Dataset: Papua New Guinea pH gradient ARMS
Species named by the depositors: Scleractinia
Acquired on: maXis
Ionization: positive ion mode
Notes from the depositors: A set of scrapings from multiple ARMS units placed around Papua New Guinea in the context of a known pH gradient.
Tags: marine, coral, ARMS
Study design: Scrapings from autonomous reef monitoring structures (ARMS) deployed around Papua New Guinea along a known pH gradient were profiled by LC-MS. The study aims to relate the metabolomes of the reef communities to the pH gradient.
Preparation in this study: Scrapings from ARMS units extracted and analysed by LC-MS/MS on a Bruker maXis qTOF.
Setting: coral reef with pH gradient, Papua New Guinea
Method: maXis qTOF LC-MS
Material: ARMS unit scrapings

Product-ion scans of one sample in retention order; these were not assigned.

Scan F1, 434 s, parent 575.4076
# low
187.1315,193.0860,202.1218,207.0865,224.9282,256.9042,347.9199,375.0226,379.3943,389.3046,393.2216,400.8872,406.2086,416.2497,449.1687,453.3118,484.8073,493.3236,511.4292,527.4221,537.0963
# mid
123.1182,200.9537,220.9359,226.9505,236.9279,265.0965,288.9313,289.9192,304.9135,375.2501,493.2861,505.5547,535.3819,573.3700
# high
575.4106

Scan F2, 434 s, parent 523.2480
# high
163.1082,193.0832,232.1367,236.1290,254.1333,255.9194,259.9372,263.1558,265.1062,272.9140,274.9068,288.9305,300.9335,318.1453,321.1984,330.9046,374.8878,377.2575,377.3000,383.1912,385.2002,386.1734,407.4891,437.8566,445.3848,453.2228,454.2700,457.2398,470.1693,481.3865,484.3604,502.3825,507.3058,508.3912,520.2933,521.3387

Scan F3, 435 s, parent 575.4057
# low
188.9244,220.9315,235.2093,238.9416,259.0906,290.1529,301.7971,304.9169,311.2501,330.9153,376.3418,378.8478,459.1737,465.3311,497.8026,508.8937,559.0728,572.3932,573.3697
# mid
133.1111,191.1769,200.9504,226.9564,249.1576,288.9201,289.1402,314.8598,322.2263,351.1755,371.1514,374.2405,405.1902,489.0493,538.7902,545.2631
# high
575.4108

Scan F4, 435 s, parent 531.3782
# mid
346.0994,439.1108,472.2385
# high
149.0198,188.9107,200.9520,217.1876,226.9534,251.9392,262.9168,311.0500,324.8790,349.2277,354.8850,358.1958,369.3286,370.8754,382.8482,385.1805,386.8423,395.1378,395.2011,405.1902,427.2437,430.2644,454.9699,458.2744,465.2238,472.2756,473.2770,479.9028,495.3412,497.3498,504.2978,526.1566,528.3455

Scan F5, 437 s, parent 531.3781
# high
158.9562,175.9639,187.1149,194.9264,226.9472,252.1033,264.1508,264.9244,272.9235,279.0899,280.1215,297.1851,298.9272,309.2026,314.1462,319.0507,355.2110,388.1936,393.2013,393.2605,403.2932,422.8694,428.1983,435.2280,443.1693,454.1845,459.4463,464.2280,470.2465,471.2529,473.2593,474.2513,477.2813,524.6415,528.4091,529.4095

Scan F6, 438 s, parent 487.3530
# low
163.0338,264.8977,264.9203,282.8989,288.9225,354.8687,367.2418,368.1835,369.2086,372.9773,408.3677,417.2067,427.3408,428.2423,437.1720,440.3235,442.1086,442.2383,445.1981,451.2993,469.2184,481.8780,483.5789,484.3452,485.2654
# mid
200.9484,367.1876
# high
487.3560

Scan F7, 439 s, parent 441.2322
# mid
132.9842,349.3600,385.1592,395.1914,436.8056,439.2006
# high
96.0783,121.1053,126.0676,147.1132,152.0297,173.0712,181.0766,183.0907,325.1933,325.2686,327.1666,327.2098,331.1090,338.2491,349.2261,367.1691,368.1995,372.9732,395.2191,396.2247,398.2596,403.1998,408.1985,410.2692,415.1844,422.3401

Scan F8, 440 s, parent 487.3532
# mid
302.1347,305.1588,318.2786,357.1478,364.3449,367.9895,379.1018,380.6922,419.2129,430.3244,479.4473
# high
48.0378,119.0858,123.0778,200.9624,206.9251,221.1376,222.1924,222.9228,247.1312,258.2924,262.0450,367.1953,368.1962,369.1778,441.3052,449.3268,460.2043,463.3691,471.3242

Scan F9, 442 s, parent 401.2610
# low
113.0998,158.0166,189.0090,199.9853,239.1014,342.2003
# mid
121.1036,157.0824,157.9991,167.0458,191.0007,227.1961,245.8635,287.1284,317.1907,369.7798,385.1723,401.2602
# high
399.3080

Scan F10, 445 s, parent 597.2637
# low
328.8940,392.8852,476.2595,519.3209,557.2990
# mid
107.9613,147.1067,207.0945,220.9428,233.1105,285.1164,299.2124,301.1365,311.2551,324.8902,380.2661,394.2434,428.8940,429.2155,459.1770,463.2331,475.2741,480.2506,481.2717,488.2740,488.8415,503.2514,546.6895,554.2712,555.2899,557.1204,579.2834,594.2374,595.4535
# high
553.2805,597.2682

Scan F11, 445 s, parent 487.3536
# mid
311.2915
# high
169.0398,245.1429,266.2149,267.0663,285.1735,308.8804,321.1440,322.1292,336.9153,343.1725,345.2217,354.8280,365.1478,367.1929,375.1990,391.1711,401.3366,411.8102,420.1721,421.1721,445.3626,446.3333,447.3009,464.1288,482.0186,482.3202,483.2953,483.3697,485.4547

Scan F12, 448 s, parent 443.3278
# low
236.9184,285.2377,342.1818,387.2804,409.1656,439.6902
# mid
149.0123,207.0919,283.2312,312.9022,346.2398,377.1913,379.2465,389.2962,403.3171,432.2023
# high
443.3337

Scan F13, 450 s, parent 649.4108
# low
99.0846,179.0826,184.0760,185.0764,259.0749,265.1258,278.1171,325.1969,325.2238,329.1658,335.2234,338.2842,343.9815,344.2030,345.0934,345.1696,349.1970,349.7824,359.2441,365.1452,385.1535,385.2356,393.1745,395.3282,425.0339,435.1832,442.2070,449.1648,545.1382,629.4586,645.9074,647.4359,647.4763
# mid
337.2726,348.1994
# high
347.1947

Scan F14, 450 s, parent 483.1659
# low
171.1141,221.1240,329.2488,346.2516,348.2469,353.1591,355.2192,439.1238,445.2885,481.2078,481.2646,481.3999
# mid
182.0806,277.9412,278.1901,302.2540,316.0015,341.2003,345.1896,348.2002,349.8792,351.1759,351.4221,365.1528,369.1952,381.1643,385.3137,404.7861,420.2550,423.2796,438.1984,451.2720,458.3004,481.3475
# high
347.1951

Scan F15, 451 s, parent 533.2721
# high
173.0747,194.9378,220.9434,226.9565,257.0669,259.9532,261.1515,262.1495,262.9262,283.2484,302.9047,313.1844,331.2237,338.2655,349.2056,357.1947,366.9041,403.2737,413.2066,422.2277,427.1699,461.3516,463.1401,464.1729,473.2773,474.0916,474.3127,477.1733,488.3413,491.2659,496.3341,497.5187,516.3288,530.3605,531.3447,531.3991

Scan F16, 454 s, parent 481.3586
# low
118.0031,142.9344,189.0889,192.1027,195.0352,247.1139,249.1046,260.1717,274.1873,275.1843,313.2903,314.2440,330.2529,331.2418,341.1600,347.1931,360.2596,387.1052,397.1309,397.3054,413.2265,415.1219,416.1288,421.2227,433.1348,463.3423,463.3762,479.3422,479.3805
# mid
167.0744,175.1179,305.1711
# high
191.1021,313.2441,329.2437,481.3638

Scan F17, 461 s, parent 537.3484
# mid
151.0671,403.1366
# high
93.0115,123.0449,175.1013,183.1772,185.1136,194.9316,200.9458,221.1498,253.0644,262.9247,269.1224,327.2176,330.9036,361.1161,363.2485,369.2473,401.1849,402.1502,405.2612,419.2585,421.3067,435.8627,440.2322,463.2415,477.3328,478.3390,479.3523,491.2732,492.2706,496.6563,525.3018,534.3828,535.0073,535.3593

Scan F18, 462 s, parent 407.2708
# low
171.1110,213.1323,242.9138,257.2322,281.1741,282.1802,293.1774,321.2225,331.2189,348.2570,367.2006,405.7625
# mid
133.1062,139.9846,149.0219,161.1338,169.0942,266.8940,267.1965,275.2362,284.9182,295.2392,295.8928,296.1530,359.1864
# high
295.1522,407.2753

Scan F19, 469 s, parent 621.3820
# mid
158.9614,217.1174,220.9405,226.9625,266.9760,279.2364,287.1842,288.9171,289.1592,297.1478,299.1891,340.2119,347.9162,349.9126,351.2130,367.2015,373.2212,376.2335,399.2711,412.1830,425.1157,435.1913,451.2675,467.2911,486.1448,488.2182,491.2086,492.1574,502.2309,536.2435,563.2219,565.2452,574.1566,605.2784,619.4102
# high
621.3797

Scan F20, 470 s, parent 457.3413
# mid
160.2058,414.2623
# high
107.9698,136.0686,137.1316,174.1550,184.9760,222.9328,236.0219,251.1628,251.8761,256.1327,262.9620,265.1644,308.0186,311.2185,316.0188,331.1942,350.1693,373.1999,377.1994,388.2920,403.3135,417.1514,455.3478

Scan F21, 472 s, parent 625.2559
# mid
112.0964,226.9435,257.1360,287.1897,321.2327,351.2152,360.2502,361.1271,365.7940,449.2638,488.2204,493.2545,495.2727,503.2304,503.2773,521.2543,523.2689,526.2733,536.2377,538.3110,539.2684,540.2612,549.2533,550.2682,567.2468,568.2466,575.2324,579.2628,581.2762,593.2374,607.2699,608.2587,622.3704,623.4083
# high
538.2553,565.2449

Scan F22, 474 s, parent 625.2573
# mid
158.9589,299.1925,343.1881,346.2069,350.2067,357.2887,369.9218,429.8890,448.2665,465.2349,466.2462,474.2373,475.2545,491.0586,492.2721,494.2537,494.2877,502.2201,503.2527,503.2929,504.2587,536.3494,537.2462,538.3251,539.2720,564.4174,581.2834,584.3013
# high
521.2482,538.2585,564.3462,565.2498,566.2541,607.2615,622.3931,623.3963

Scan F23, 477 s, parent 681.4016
# low
411.1979,450.2874,664.4133
# mid
180.0987,200.9550,317.2232,321.1272,322.1337,325.2159,371.2285,382.2452,391.2156,401.9002,401.9441,404.2937,435.2330,443.2623,456.8657,461.1893,470.8819,475.1237,479.2800,489.1115,530.8605,545.3380,590.3885,601.4704,603.3864,605.4060,606.3857,621.3993,622.5173,659.2017,663.4086
# high
527.3220,681.4116

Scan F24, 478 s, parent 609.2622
# low
518.2476,541.1949
# mid
117.0686,202.9458,226.9503,249.1732,312.9130,326.2399,333.9452,336.9293,343.2137,369.2137,377.2804,440.8975,453.2903,477.2207,486.2102,519.2267,531.2382,541.2365,549.3042,550.2594,551.2582,553.3183,559.2127,560.2497,563.2592,577.3126,578.2311,592.2590,593.2621,607.2685
# high
200.9498,549.2594,591.2662,609.2704

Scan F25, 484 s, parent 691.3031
# high
174.9358,200.9502,201.0647,218.9154,226.9541,236.1348,249.1825,262.9521,286.9039,292.9051,296.1944,304.9027,313.2086,330.9259,336.9266,352.8966,362.9307,366.8997,368.8885,374.9913,395.9053,415.8959,422.8898,423.9095,456.9243,465.2877,487.1670,489.8767,493.2787,511.1765,530.8915,543.2985,549.2059,596.8365,643.1625,688.4181

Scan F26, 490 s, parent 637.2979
# low
263.1039,295.1084,300.9988,307.2286,338.0236,353.2411,369.9253,375.2266,449.1514,469.1147,480.2819,488.2396,505.1712,521.3420,608.2567,635.2886
# mid
158.9637,200.9547,226.9532,355.2148,369.2060,393.0889,400.2041,485.1968,525.1846,526.1913,553.2912,579.2584,580.2563,583.2432,590.2039,611.8467
# high
552.2714,581.2431,582.2448,637.3065

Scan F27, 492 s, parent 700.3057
# low
288.9195,294.9382,357.9049,362.9289,374.3936,398.8922,430.9196,431.2175,436.9604,490.8543,566.7965,580.8698,591.7074,659.1892,660.5184,662.2878,663.2064,663.8310,677.2826,679.0715,695.4739,698.5898
# mid
133.0992,158.9646,358.9034,363.2090,375.2241,422.9096,441.2560,471.2431,526.1735,661.2917,680.2900
# high
226.9516,659.2854,660.2910

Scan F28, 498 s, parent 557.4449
# low
121.0921,184.0721,200.9622,200.9820,204.0720,226.9462,235.1257,243.9501,262.9219,280.1536,283.0860,300.1969,301.1390,301.2875,304.0054,305.3533,310.3082,310.8694,313.0593,314.2083,319.1560,351.2231,369.2005,381.2902,429.2513,441.2715,452.1913,489.4298,490.1786,521.4031
# mid
302.2116,303.2148
# high
301.2085

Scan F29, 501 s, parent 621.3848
# low
163.9427,173.0378,200.9472,209.1331,265.9586,274.1479,289.1567,291.2350,330.9113,351.2198,352.2911,481.1674,497.2604,503.3367,529.3186,530.3412,560.2209,613.0333,619.3817
# mid
158.9647,177.0903,226.9521,239.9576,284.8915,288.9165,346.0731,363.3022,463.2807,501.3027,503.3054,504.3081,505.0661,534.0004,552.2322,618.3568
# high
621.3914

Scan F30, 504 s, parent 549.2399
# low
479.3344,521.2676,547.2333,547.5173
# mid
150.1315,170.0476,259.1217,286.2563,327.2232,328.2316,334.8394,353.3108,370.2419,434.4424,475.2492,477.2616,488.2205,489.2765,493.2148,499.3917,501.2302,501.3247,502.3626,504.2311,505.2465,505.2818,506.2509,520.3547,521.5721,531.2386,547.3074,547.3564,547.4661
# high
478.2541,503.2435,549.2432

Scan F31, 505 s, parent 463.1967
# low
176.1720,263.1289,325.2545,339.2170,352.1595,449.9382
# mid
107.9632,109.0994,139.1075,158.9607,203.1068,257.2254,321.1970,321.2434,328.2312,340.2215,357.2315,385.2689,396.2805,407.2063,461.3239
# high
327.2228

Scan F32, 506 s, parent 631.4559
# low
345.1991,590.3666
# mid
106.9544,111.0810,115.0721,121.0923,158.9620,200.9485,222.1986,238.9654,262.1452,287.9627,288.9186,289.1551,294.8696,294.9380,326.7855,329.9736,358.2850,363.9314,372.9314,375.3913,376.2748,405.1488,431.2016,463.2026,499.1472,502.5634,520.4139,580.3849,591.4745,629.4009,631.4578
# high
226.9503,327.2261,328.2327

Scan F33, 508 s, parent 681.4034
# low
434.8955
# mid
158.9603,174.0995,175.9505,204.1124,217.9387,226.9530,262.9195,263.2003,268.2679,272.9418,272.9857,321.0764,321.2725,327.2178,351.2942,396.8202,397.2604,448.2865,453.1752,467.2899,479.8278,480.2726,488.8856,527.3137,528.3058,574.8755,589.3441,603.3837,621.3710,621.4040,659.3633,670.2007,678.5110,679.4134
# high
681.4123

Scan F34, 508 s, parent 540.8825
# low
279.9880,474.5716,531.1616,539.3806
# mid
159.0062,194.9845,226.9474,263.1649,293.2115,321.1441,336.9299,429.2693,475.2482,501.2756,503.3542,538.2949
# high
200.9527

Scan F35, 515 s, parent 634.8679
# low
302.2257,518.8726,544.3658,552.2883,566.3093,632.4917,632.5868
# mid
158.9641,204.1154,210.1475,227.9526,266.1859,275.1341,294.9495,295.8827,305.2363,314.9085,314.9615,324.9145,333.2433,347.2218,362.9267,365.2584,378.9143,430.9123,501.3287,502.3237,505.2183,508.8796,564.4543,564.6671,569.3303,569.4490,580.2807,632.4354
# high
226.9482

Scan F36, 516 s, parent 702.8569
# low
217.9418,240.7784,411.1849,429.2531,489.8942,514.8998,541.2499,565.8832,651.8627
# mid
158.9637,227.9586,244.1998,278.8970,287.8688,294.9383,295.9820,311.0496,343.9180,361.7713,364.9200,385.2542,393.1736,430.9164,463.1950,473.8222,480.9841,500.8038,624.3596,633.8088,637.2995,655.4143,672.2533,699.2966,699.4531
# high
226.9502,362.9218

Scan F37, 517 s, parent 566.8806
# low
270.2882,491.6949,501.3491
# mid
166.0868,174.9348,175.1270,209.0630,227.9522,228.9561,259.9097,294.9336,298.9117,321.2211,325.1388,362.9248,388.7759,402.9073,468.0840,479.1544,481.3351,502.7895,506.5540,558.2648
# high
158.9635,226.9476

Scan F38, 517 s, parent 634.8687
# low
200.9479,216.9164,226.9789,227.9544,228.1858,237.1131,280.1966,294.9372,362.9242,366.8519,376.1965,425.1989,502.3336,551.2662,552.2667,555.3008,561.4292,565.3121,581.2800,632.4233
# mid
147.8864,158.9648,159.9681,251.1138,262.9248,284.9236,297.9284,501.3284,502.8665,570.3391
# high
226.9483

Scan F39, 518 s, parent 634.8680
# low
107.9633,174.9355,243.9461,250.0720,270.2009,273.1204,277.1341,280.8977,351.2530,363.9317,368.3950,384.2231,430.8332,430.9125,431.9162,486.4153,507.2326,518.2510,521.3046,569.2678,569.3010,591.3637,595.3875
# mid
110.1079,158.9632,227.9463,304.9265,315.2225,362.9245,411.3215,435.0612,501.3109,513.2747,516.8655,631.4502
# high
226.9504

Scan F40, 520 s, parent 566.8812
# low
142.9342,159.9691,227.2713,227.9499,228.9546,230.9314,294.9390,296.8905,319.2111,354.1244,356.9163,366.9230,413.1168,433.1550,479.2927,504.4230,510.3629,516.9619,519.4401,540.1030,551.0971,565.3207
# mid
158.9965,227.0254,238.9294,484.4216,532.8428
# high
158.9635,226.9499
